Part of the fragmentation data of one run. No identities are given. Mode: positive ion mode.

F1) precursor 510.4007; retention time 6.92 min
89.061 <0.021>; 133.088 <0.019>; 142.027 <0.049>; 177.111 <0.013>; 227.202 <0.019>; 255.233 <1.000>; 256.237 <0.217>; 257.240 <0.033>; 369.353 <0.021>; 493.375 <0.162>; 494.378 <0.040>; 510.400 <0.105>

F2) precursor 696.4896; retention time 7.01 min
87.046 <0.053>; 89.061 <0.096>; 128.065 <0.048>; 133.086 <0.065>; 147.121 <0.029>; 197.119 <0.079>; 199.100 <0.031>; 199.134 <0.219>; 210.116 <0.035>; 215.129 <0.629>; 215.180 <0.032>; 216.127 <0.068>; 227.202 <1.000>; 228.181 <0.043>; 228.206 <0.216>; 255.144 <0.034>; 255.235 <0.059>; 277.218 <0.038>; 303.180 <0.032>; 320.256 <0.029>; 347.207 <0.043>; 359.275 <0.034>; 401.225 <0.034>; 472.309 <0.035>; 481.305 <0.033>; 515.341 <0.034>; 573.392 <0.058>; 575.360 <0.031>; 604.369 <0.029>; 634.387 <0.036>; 635.375 <0.134>; 636.400 <0.043>; 693.418 <0.130>; 693.463 <0.051>; 694.914 <0.033>; 696.491 <0.599>

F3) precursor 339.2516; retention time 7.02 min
109.102 <0.074>; 143.085 <0.067>; 163.149 <0.081>; 177.164 <0.072>; 193.886 <0.058>; 303.196 <0.058>; 305.320 <0.044>; 320.246 <0.053>; 321.110 <0.051>; 321.344 <0.051>; 337.093 <0.067>; 337.228 <0.049>; 339.253 <1.000>

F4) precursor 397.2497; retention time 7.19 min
135.090 <0.512>; 161.130 <0.780>; 165.123 <0.561>; 177.158 <0.585>; 195.000 <0.683>; 199.086 <0.585>; 200.952 <0.512>; 217.195 <0.683>; 224.170 <0.634>; 229.198 <0.756>; 329.246 <0.390>; 343.154 <0.463>; 360.345 <0.707>; 395.196 <1.000>; 395.282 <0.439>; 395.318 <0.975>

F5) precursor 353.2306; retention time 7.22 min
75.026 <0.097>; 101.042 <0.124>; 109.100 <0.130>; 113.075 <0.110>; 114.103 <0.074>; 117.075 <0.127>; 117.088 <0.120>; 121.070 <0.084>; 131.094 <0.130>; 135.079 <0.104>; 147.084 <0.127>; 154.050 <0.053>; 171.150 <0.120>; 241.062 <0.074>; 245.236 <0.074>; 295.280 <0.110>; 313.292 <0.067>; 315.191 <0.080>; 331.264 <0.064>; 331.305 <1.000>; 349.314 <0.157>; 353.229 <0.568>

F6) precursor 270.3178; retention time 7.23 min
85.101 <0.038>; 212.124 <0.050>; 228.240 <0.041>; 248.231 <0.047>; 267.804 <0.023>; 270.319 <1.000>

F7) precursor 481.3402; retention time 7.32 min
81.034 <0.031>; 89.060 <0.257>; 99.116 <0.024>; 117.069 <0.033>; 124.085 <0.026>; 133.087 <0.311>; 149.131 <0.026>; 155.098 <0.051>; 175.098 <0.031>; 177.113 <0.086>; 193.194 <0.035>; 199.110 <0.043>; 239.147 <0.030>; 239.240 <0.050>; 240.253 <0.027>; 241.230 <0.028>; 254.142 <0.033>; 269.253 <0.031>; 270.254 <0.049>; 281.301 <0.025>; 283.174 <0.028>; 283.264 <1.000>; 284.270 <0.264>; 285.275 <0.167>; 286.269 <0.028>; 287.026 <0.031>; 325.215 <0.034>; 358.275 <0.029>; 361.337 <0.028>; 368.299 <0.027>; 415.263 <0.037>; 419.366 <0.039>; 462.385 <0.040>; 463.359 <0.049>; 479.332 <0.229>; 479.394 <0.042>

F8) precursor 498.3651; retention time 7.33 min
81.069 <0.020>; 87.046 <0.023>; 89.061 <0.071>; 95.086 <0.031>; 109.101 <0.021>; 111.117 <0.023>; 133.088 <0.064>; 137.128 <0.018>; 144.080 <0.023>; 177.113 <0.021>; 188.106 <0.019>; 199.099 <0.018>; 199.147 <0.018>; 203.044 <0.014>; 210.121 <0.033>; 239.239 <0.031>; 279.246 <0.015>; 283.264 <1.000>; 284.269 <0.151>; 285.265 <0.019>; 351.260 <0.018>; 373.214 <0.042>; 377.212 <0.023>; 381.301 <0.014>; 457.345 <0.016>; 463.240 <0.014>; 492.334 <0.057>; 495.327 <0.048>; 496.335 <0.034>; 498.365 <0.015>

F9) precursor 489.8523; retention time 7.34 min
89.061 <0.112>; 95.082 <0.028>; 97.063 <0.023>; 97.102 <0.043>; 118.089 <0.021>; 124.082 <0.047>; 133.066 <0.018>; 133.085 <0.141>; 151.140 <0.023>; 165.083 <0.021>; 171.138 <0.036>; 173.132 <0.027>; 177.115 <0.057>; 189.131 <0.020>; 210.122 <0.054>; 213.187 <0.024>; 239.237 <0.091>; 282.002 <0.022>; 282.747 <0.031>; 283.037 <0.033>; 283.264 <1.000>; 284.268 <0.253>; 285.234 <0.021>; 285.266 <0.036>; 307.223 <0.020>; 322.090 <0.023>; 351.193 <0.026>; 377.224 <0.025>; 379.297 <0.023>; 433.352 <0.021>; 459.293 <0.023>; 474.370 <0.020>; 487.355 <0.020>; 488.238 <0.020>; 488.293 <0.032>

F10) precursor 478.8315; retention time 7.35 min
85.103 <0.035>; 89.060 <0.130>; 90.061 <0.031>; 95.085 <0.032>; 98.985 <0.016>; 109.098 <0.022>; 124.087 <0.016>; 133.086 <0.159>; 137.139 <0.018>; 144.074 <0.012>; 166.091 <0.026>; 177.113 <0.066>; 179.832 <0.012>; 199.124 <0.012>; 221.140 <0.059>; 239.237 <0.068>; 240.244 <0.042>; 254.149 <0.029>; 267.002 <0.012>; 283.186 <0.013>; 283.264 <1.000>; 284.265 <0.171>; 285.270 <0.020>; 307.217 <0.014>; 308.222 <0.014>; 391.173 <0.013>; 433.752 <0.016>; 459.285 <0.018>; 470.314 <0.045>; 470.811 <0.026>

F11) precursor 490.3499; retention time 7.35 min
85.101 <0.018>; 89.060 <0.097>; 95.085 <0.019>; 97.103 <0.039>; 111.119 <0.018>; 123.117 <0.028>; 131.070 <0.049>; 133.087 <0.158>; 141.923 <0.026>; 144.059 <0.020>; 155.099 <0.025>; 171.136 <0.028>; 177.113 <0.045>; 188.106 <0.023>; 219.128 <0.029>; 219.273 <0.019>; 233.238 <0.020>; 239.237 <0.090>; 276.161 <0.021>; 281.248 <0.026>; 283.208 <0.024>; 283.264 <1.000>; 284.266 <0.257>; 285.267 <0.042>; 309.194 <0.024>; 329.742 <0.026>; 333.189 <0.032>; 343.181 <0.021>; 369.278 <0.020>; 373.233 <0.020>; 377.199 <0.019>; 477.697 <0.021>; 487.341 <0.024>; 488.304 <0.025>; 488.766 <0.024>; 490.355 <0.026>

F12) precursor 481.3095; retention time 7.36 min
85.101 <0.013>; 87.044 <0.035>; 89.060 <0.113>; 107.068 <0.013>; 131.066 <0.011>; 133.087 <0.112>; 134.089 <0.016>; 146.093 <0.011>; 155.100 <0.014>; 166.092 <0.012>; 177.112 <0.063>; 188.103 <0.021>; 199.125 <0.020>; 210.117 <0.011>; 221.138 <0.019>; 239.236 <0.046>; 240.239 <0.009>; 265.158 <0.009>; 283.264 <0.783>; 284.267 <0.213>; 285.265 <0.011>; 329.729 <0.008>; 351.205 <0.009>; 353.218 <0.011>; 395.268 <0.008>; 470.311 <0.020>; 470.824 <0.033>; 479.333 <0.026>; 481.308 <1.000>

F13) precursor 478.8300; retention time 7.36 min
81.069 <0.017>; 85.102 <0.019>; 89.061 <0.149>; 95.087 <0.014>; 99.117 <0.017>; 117.092 <0.020>; 123.121 <0.015>; 131.076 <0.014>; 133.087 <0.107>; 164.093 <0.014>; 166.089 <0.023>; 177.115 <0.054>; 188.105 <0.033>; 210.116 <0.017>; 221.140 <0.017>; 233.136 <0.014>; 239.239 <0.073>; 254.155 <0.023>; 283.170 <0.022>; 283.264 <1.000>; 284.268 <0.225>; 285.274 <0.014>; 470.319 <0.039>; 470.816 <0.029>

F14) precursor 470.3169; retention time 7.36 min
81.071 <0.025>; 85.103 <0.017>; 89.059 <0.046>; 95.086 <0.027>; 109.104 <0.019>; 123.120 <0.020>; 127.150 <0.020>; 132.070 <0.017>; 133.086 <0.092>; 137.131 <0.045>; 145.119 <0.026>; 166.089 <0.020>; 175.149 <0.015>; 177.114 <0.064>; 188.101 <0.040>; 195.140 <0.020>; 210.115 <0.017>; 221.143 <0.084>; 239.240 <0.080>; 249.040 <0.015>; 252.159 <0.021>; 255.156 <0.019>; 283.264 <1.000>; 284.203 <0.015>; 284.266 <0.209>; 285.270 <0.015>; 351.202 <0.019>; 378.228 <0.023>; 399.225 <0.017>; 403.284 <0.015>; 468.311 <0.024>; 468.541 <0.017>; 470.314 <0.026>

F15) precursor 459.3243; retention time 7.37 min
81.071 <0.028>; 87.045 <0.034>; 89.060 <0.272>; 95.086 <0.041>; 97.101 <0.026>; 102.073 <0.026>; 117.094 <0.044>; 123.118 <0.035>; 133.087 <0.266>; 141.078 <0.016>; 151.148 <0.025>; 153.130 <0.017>; 155.099 <0.027>; 159.117 <0.018>; 162.886 <0.022>; 177.112 <0.128>; 196.082 <0.018>; 212.129 <0.015>; 219.121 <0.020>; 221.133 <0.027>; 239.231 <0.036>; 240.116 <0.015>; 266.159 <0.019>; 270.253 <0.016>; 283.214 <0.015>; 283.264 <1.000>; 284.266 <0.250>; 285.272 <0.032>; 329.192 <0.016>; 416.223 <0.015>; 441.335 <0.022>; 451.512 <0.018>; 456.809 <0.032>; 457.342 <0.068>; 457.733 <0.019>

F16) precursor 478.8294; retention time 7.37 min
87.045 <0.022>; 89.060 <0.149>; 95.091 <0.018>; 102.071 <0.019>; 108.076 <0.014>; 133.087 <0.072>; 144.078 <0.013>; 166.089 <0.024>; 177.112 <0.074>; 188.105 <0.020>; 199.128 <0.014>; 210.118 <0.026>; 221.138 <0.016>; 232.130 <0.020>; 233.127 <0.017>; 239.238 <0.084>; 240.240 <0.014>; 243.155 <0.022>; 254.147 <0.018>; 283.264 <1.000>; 284.270 <0.208>; 285.270 <0.065>; 351.201 <0.018>; 353.200 <0.014>; 373.761 <0.014>; 470.316 <0.034>; 471.285 <0.014>

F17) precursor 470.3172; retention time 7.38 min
83.087 <0.035>; 87.055 <0.034>; 89.061 <0.162>; 123.116 <0.054>; 133.087 <0.124>; 147.116 <0.032>; 166.095 <0.080>; 175.094 <0.037>; 186.118 <0.044>; 188.109 <0.031>; 207.012 <0.031>; 210.116 <0.029>; 221.138 <0.036>; 232.138 <0.038>; 239.206 <0.031>; 239.241 <0.101>; 266.168 <0.036>; 281.318 <0.031>; 283.264 <1.000>; 284.265 <0.235>; 285.269 <0.040>; 333.186 <0.029>; 351.194 <0.037>; 377.220 <0.077>; 413.362 <0.036>; 419.240 <0.031>; 443.268 <0.035>; 467.397 <0.050>; 467.559 <0.029>; 468.355 <0.057>; 470.318 <0.122>

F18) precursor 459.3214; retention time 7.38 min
81.072 <0.019>; 85.097 <0.017>; 89.060 <0.166>; 90.063 <0.021>; 97.103 <0.021>; 102.068 <0.013>; 109.102 <0.013>; 110.104 <0.013>; 124.082 <0.033>; 133.087 <0.163>; 134.088 <0.029>; 155.098 <0.017>; 163.112 <0.013>; 163.151 <0.013>; 164.104 <0.017>; 166.092 <0.021>; 174.072 <0.017>; 177.117 <0.067>; 179.124 <0.014>; 196.089 <0.016>; 221.139 <0.019>; 237.209 <0.015>; 239.239 <0.042>; 283.264 <1.000>; 284.175 <0.017>; 284.265 <0.163>; 285.257 <0.021>; 307.173 <0.013>; 309.194 <0.014>; 327.292 <0.017>; 441.274 <0.016>; 456.290 <0.037>; 456.808 <0.020>; 457.291 <0.021>; 457.336 <0.042>

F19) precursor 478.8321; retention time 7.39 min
83.086 <0.040>; 87.044 <0.028>; 89.060 <0.095>; 98.986 <0.038>; 117.090 <0.041>; 121.100 <0.028>; 133.087 <0.128>; 134.091 <0.024>; 146.096 <0.028>; 166.093 <0.045>; 197.099 <0.044>; 210.118 <0.026>; 222.240 <0.025>; 232.126 <0.028>; 239.240 <0.113>; 243.147 <0.026>; 245.785 <0.029>; 271.931 <0.026>; 276.150 <0.032>; 283.265 <1.000>; 284.270 <0.188>; 285.215 <0.029>; 285.268 <0.041>; 286.319 <0.027>; 306.164 <0.033>; 351.701 <0.029>; 377.212 <0.033>; 470.319 <0.094>; 472.232 <0.027>; 476.282 <0.028>

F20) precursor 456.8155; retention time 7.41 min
85.103 <0.050>; 87.044 <0.041>; 89.064 <0.109>; 95.087 <0.066>; 107.071 <0.040>; 131.069 <0.046>; 133.085 <0.136>; 134.087 <0.053>; 145.109 <0.035>; 147.117 <0.035>; 163.074 <0.038>; 171.138 <0.058>; 177.115 <0.139>; 205.119 <0.040>; 218.103 <0.066>; 239.239 <0.111>; 240.238 <0.033>; 245.153 <0.030>; 265.165 <0.041>; 265.724 <0.038>; 283.264 <1.000>; 284.268 <0.128>; 285.021 <0.058>; 339.231 <0.041>; 385.211 <0.035>; 392.324 <0.053>; 434.191 <0.046>; 454.379 <0.028>; 455.293 <0.061>

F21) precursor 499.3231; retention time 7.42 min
81.074 <0.021>; 85.102 <0.013>; 88.048 <0.012>; 107.905 <0.014>; 113.136 <0.013>; 119.088 <0.019>; 133.087 <0.035>; 135.098 <0.012>; 135.119 <0.012>; 142.090 <0.013>; 143.099 <0.018>; 162.091 <0.012>; 165.168 <0.012>; 166.096 <0.021>; 171.142 <0.011>; 199.168 <0.026>; 204.122 <0.013>; 228.209 <0.014>; 239.242 <0.012>; 256.236 <0.013>; 261.252 <0.020>; 271.125 <0.012>; 283.111 <0.011>; 283.262 <0.118>; 286.288 <0.012>; 289.117 <0.011>; 307.235 <0.014>; 312.233 <0.011>; 365.729 <0.012>; 454.420 <0.012>; 456.773 <0.011>; 481.406 <0.012>; 492.324 <0.021>; 492.844 <0.012>; 497.348 <0.029>; 499.325 <1.000>

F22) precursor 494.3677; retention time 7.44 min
83.085 <0.046>; 89.060 <0.037>; 95.088 <0.051>; 99.880 <0.043>; 117.059 <0.066>; 153.091 <0.049>; 155.096 <0.124>; 161.082 <0.032>; 177.107 <0.034>; 188.044 <0.032>; 199.170 <0.041>; 212.128 <0.051>; 218.108 <0.055>; 255.232 <1.000>; 256.239 <0.247>; 257.245 <0.049>; 259.102 <0.043>; 283.268 <0.116>; 285.208 <0.065>; 305.322 <0.039>; 309.278 <0.254>; 311.287 <0.036>; 357.306 <0.039>; 377.311 <0.036>; 387.260 <0.043>; 419.215 <0.043>; 475.416 <0.046>; 477.351 <0.053>; 492.347 <0.036>; 494.374 <0.317>

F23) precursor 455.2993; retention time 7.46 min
81.070 <0.035>; 127.146 <0.030>; 185.069 <0.019>; 205.203 <0.027>; 239.264 <0.028>; 256.225 <0.031>; 267.175 <0.023>; 267.208 <0.024>; 268.183 <0.026>; 283.257 <0.030>; 310.304 <0.028>; 313.280 <0.036>; 318.804 <0.029>; 332.879 <0.029>; 434.362 <0.028>; 441.332 <0.034>; 452.523 <0.024>; 453.193 <0.028>; 453.322 <0.034>; 455.297 <1.000>

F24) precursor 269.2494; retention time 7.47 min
83.085 <1.000>; 85.105 <0.560>; 125.093 <0.500>; 129.088 <0.600>; 167.139 <0.680>; 199.169 <0.480>; 233.221 <0.600>; 234.224 <0.560>; 251.236 <0.800>

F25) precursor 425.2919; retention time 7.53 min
95.085 <0.119>; 137.131 <0.048>; 149.068 <0.058>; 165.091 <0.056>; 211.185 <0.050>; 229.114 <0.042>; 247.177 <0.069>; 253.190 <0.044>; 283.252 <0.060>; 317.187 <0.046>; 319.287 <0.035>; 322.295 <0.062>; 363.245 <0.054>; 379.298 <0.033>; 423.139 <0.031>; 425.297 <1.000>

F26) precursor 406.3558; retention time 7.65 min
89.060 <0.025>; 99.082 <0.022>; 111.123 <0.019>; 149.128 <0.019>; 177.116 <0.014>; 177.931 <0.026>; 209.071 <0.014>; 239.239 <0.027>; 250.165 <0.012>; 255.212 <0.016>; 262.135 <0.014>; 282.122 <0.012>; 283.264 <1.000>; 284.267 <0.180>; 285.269 <0.030>; 286.285 <0.016>; 367.268 <0.015>; 389.330 <0.129>

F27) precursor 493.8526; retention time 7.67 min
89.057 <0.071>; 98.981 <0.013>; 99.079 <0.034>; 99.118 <0.013>; 108.076 <0.013>; 108.868 <0.023>; 117.095 <0.046>; 133.086 <0.022>; 137.131 <0.013>; 144.079 <0.016>; 146.105 <0.017>; 158.123 <0.014>; 177.118 <0.040>; 188.103 <0.030>; 232.131 <0.014>; 254.142 <0.012>; 255.234 <0.024>; 281.258 <0.017>; 283.169 <0.012>; 283.265 <1.000>; 284.177 <0.014>; 284.265 <0.185>; 310.271 <0.012>; 319.751 <0.020>; 365.167 <0.013>; 370.732 <0.012>; 461.370 <0.016>; 477.378 <0.075>; 478.347 <0.013>; 478.374 <0.033>; 482.865 <0.027>; 485.345 <0.015>

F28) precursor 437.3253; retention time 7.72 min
80.973 <0.017>; 81.060 <0.012>; 95.088 <0.014>; 98.985 <0.166>; 116.996 <0.028>; 137.059 <0.009>; 165.100 <0.012>; 175.114 <0.011>; 176.154 <0.008>; 195.176 <0.008>; 197.916 <0.008>; 229.007 <0.008>; 237.217 <0.013>; 239.242 <0.010>; 261.229 <0.008>; 266.085 <0.007>; 267.174 <0.017>; 283.265 <0.008>; 310.283 <0.007>; 311.288 <0.008>; 317.178 <0.010>; 318.141 <0.020>; 319.187 <0.009>; 324.215 <0.009>; 337.971 <0.009>; 358.226 <0.011>; 377.173 <0.010>; 381.343 <0.009>; 395.251 <0.013>; 406.242 <0.008>; 421.350 <0.010>; 421.383 <0.008>; 435.239 <0.008>; 435.313 <0.012>; 435.346 <0.008>; 437.324 <1.000>

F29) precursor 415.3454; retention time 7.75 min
117.089 <0.054>; 130.086 <0.057>; 137.090 <0.073>; 151.077 <0.059>; 191.113 <0.057>; 219.779 <0.104>; 295.267 <0.064>; 297.283 <0.066>; 298.285 <0.045>; 307.266 <0.080>; 308.140 <0.061>; 309.234 <0.054>; 309.280 <1.000>; 309.385 <0.071>; 310.286 <0.198>; 311.282 <0.054>; 312.010 <0.054>; 355.192 <0.045>; 373.268 <0.054>; 397.295 <0.040>; 412.855 <0.045>; 413.246 <0.040>; 413.317 <0.066>; 415.350 <0.045>

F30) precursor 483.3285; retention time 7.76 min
135.116 <0.016>; 149.137 <0.012>; 163.116 <0.025>; 181.061 <0.010>; 181.975 <0.012>; 209.933 <0.013>; 227.105 <0.024>; 255.235 <0.013>; 307.256 <0.011>; 371.355 <0.014>; 381.255 <0.011>; 398.180 <0.020>; 409.221 <0.015>; 427.182 <0.011>; 430.229 <0.015>; 439.656 <0.011>; 445.229 <0.010>; 446.690 <0.018>; 455.104 <0.014>; 464.378 <0.011>; 465.385 <0.010>; 466.359 <0.013>; 480.375 <0.011>; 480.990 <0.010>; 481.248 <0.018>; 481.350 <1.000>; 481.555 <0.016>; 481.680 <0.015>; 483.332 <0.230>

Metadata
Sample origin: Homo sapiens
Instrument: maXis impact HD
Method: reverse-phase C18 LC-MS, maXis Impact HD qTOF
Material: stool (fecal swab)
Extract: 90% ethanol-water
Title: American Gut Phase 1 - Metabolomics
Repository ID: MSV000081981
